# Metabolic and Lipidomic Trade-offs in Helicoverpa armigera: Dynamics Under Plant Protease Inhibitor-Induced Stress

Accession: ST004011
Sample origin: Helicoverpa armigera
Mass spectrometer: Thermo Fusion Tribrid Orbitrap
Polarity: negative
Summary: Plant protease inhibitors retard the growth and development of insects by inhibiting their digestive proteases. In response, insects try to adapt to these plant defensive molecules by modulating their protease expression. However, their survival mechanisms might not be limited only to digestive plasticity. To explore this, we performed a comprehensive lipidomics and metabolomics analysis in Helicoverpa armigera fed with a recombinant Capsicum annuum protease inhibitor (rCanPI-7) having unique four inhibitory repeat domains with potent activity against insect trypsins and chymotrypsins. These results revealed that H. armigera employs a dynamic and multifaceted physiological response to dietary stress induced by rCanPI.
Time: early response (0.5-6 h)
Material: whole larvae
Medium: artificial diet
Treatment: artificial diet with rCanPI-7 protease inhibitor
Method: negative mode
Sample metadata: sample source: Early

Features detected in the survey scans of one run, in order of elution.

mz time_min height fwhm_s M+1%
420.250 6.96 1.3e4 160 -
799.132 6.96 1.1e4 14 -
608.396 6.96 9.2e3 11 -
301.238 6.99 2.6e4 20 -
447.332 6.99 1.3e4 9 -
837.486 6.99 9.7e3 21 -
508.340 7.01 3.8e4 14 26
527.337 7.01 2.0e4 25 35
1148.436 7.01 9.4e3 18 -
875.531 7.04 5.0e4 12 63
636.406 7.07 4.9e4 9 41
383.316 7.07 1.2e4 16 -
859.535 7.10 3.7e4 9 64
905.541 7.10 3.2e4 11 58
596.393 7.10 3.2e4 16 32
873.515 7.10 2.6e4 12 61
649.479 7.10 1.9e4 14 44
533.234 7.10 1.8e4 21 -
895.513 7.10 1.8e4 9 -
620.411 7.10 1.3e4 9 -
310.174 7.10 9.8e3 75 -
515.351 7.10 9.8e3 18 -
479.373 7.10 9.3e3 29 -
495.296 7.10 9.2e3 11 -
860.565 7.13 8.8e4 21 48
426.171 7.13 8.4e4 13 19
563.504 7.13 5.1e4 9 44
397.168 7.13 5.0e4 21 -
265.148 7.13 4.9e4 20 -
536.372 7.13 3.9e4 9 -
349.235 7.13 3.3e4 21 -
379.179 7.13 3.2e4 14 20
453.129 7.13 2.5e4 13 -
329.152 7.13 2.3e4 11 -
311.168 7.13 2.2e4 23 -
299.919 7.13 2.2e4 14 -
509.384 7.13 2.0e4 11 41
458.129 7.13 1.9e4 14 -
928.552 7.13 1.5e4 11 -
553.198 7.13 1.1e4 23 -
1006.644 7.13 1.1e4 25 -
689.172 7.13 1.0e4 34 -
400.147 7.16 7.8e4 9 19
646.426 7.16 5.9e4 11 45
459.128 7.16 4.1e4 14 21
695.522 7.16 3.2e4 27 48
468.182 7.16 2.9e4 13 -
456.129 7.16 2.8e4 13 -
457.127 7.16 2.5e4 13 -
325.184 7.16 2.3e4 34 -
505.335 7.16 2.2e4 27 -
410.176 7.16 1.8e4 9 -
339.200 7.16 1.8e4 52 -
449.161 7.16 1.7e4 13 -
463.379 7.16 1.7e4 11 -
619.457 7.16 1.6e4 34 -
455.128 7.16 1.6e4 11 -
328.168 7.16 1.5e4 20 -
485.210 7.16 1.3e4 20 -
536.169 7.16 1.1e4 18 -
585.486 7.16 1.1e4 14 -
651.496 7.16 1.1e4 14 -
467.320 7.16 1.1e4 9 -
474.285 7.16 1.0e4 48 -
609.473 7.19 5.0e4 16 39
377.272 7.19 3.5e4 62 21
575.373 7.19 3.0e4 11 27
407.176 7.19 2.8e4 14 -
565.344 7.19 1.4e4 25 -
433.369 7.19 1.4e4 9 -
1010.584 7.19 1.3e4 9 54
469.345 7.19 1.2e4 11 -
461.363 7.19 9.9e3 50 -
993.593 7.22 9.6e4 11 62
983.565 7.22 5.2e4 11 60
395.243 7.22 4.3e4 9 -
615.330 7.22 2.9e4 9 -
537.278 7.22 2.3e4 20 -
525.334 7.22 1.9e4 18 -
840.539 7.22 1.8e4 20 50
571.330 7.22 1.7e4 7 -
627.424 7.22 1.5e4 36 -
479.303 7.22 1.1e4 9 -
564.297 7.22 1.1e4 12 -
809.228 7.22 9.5e3 27 -
751.269 7.25 6.3e4 21 37
327.254 7.25 6.3e4 23 26
819.257 7.25 4.7e4 20 37
887.244 7.25 3.4e4 21 35
236.105 7.25 2.3e4 57 -
955.231 7.25 1.6e4 28 -
605.265 7.25 1.4e4 25 -
283.255 7.25 1.3e4 18 -
721.537 7.28 6.2e4 30 37
837.627 7.28 3.3e4 9 49
675.495 7.28 2.6e4 20 51
456.218 7.28 1.7e4 25 -
746.498 7.28 1.5e4 37 -
741.240 7.28 1.2e4 27 -
457.226 7.31 7.0e4 16 23
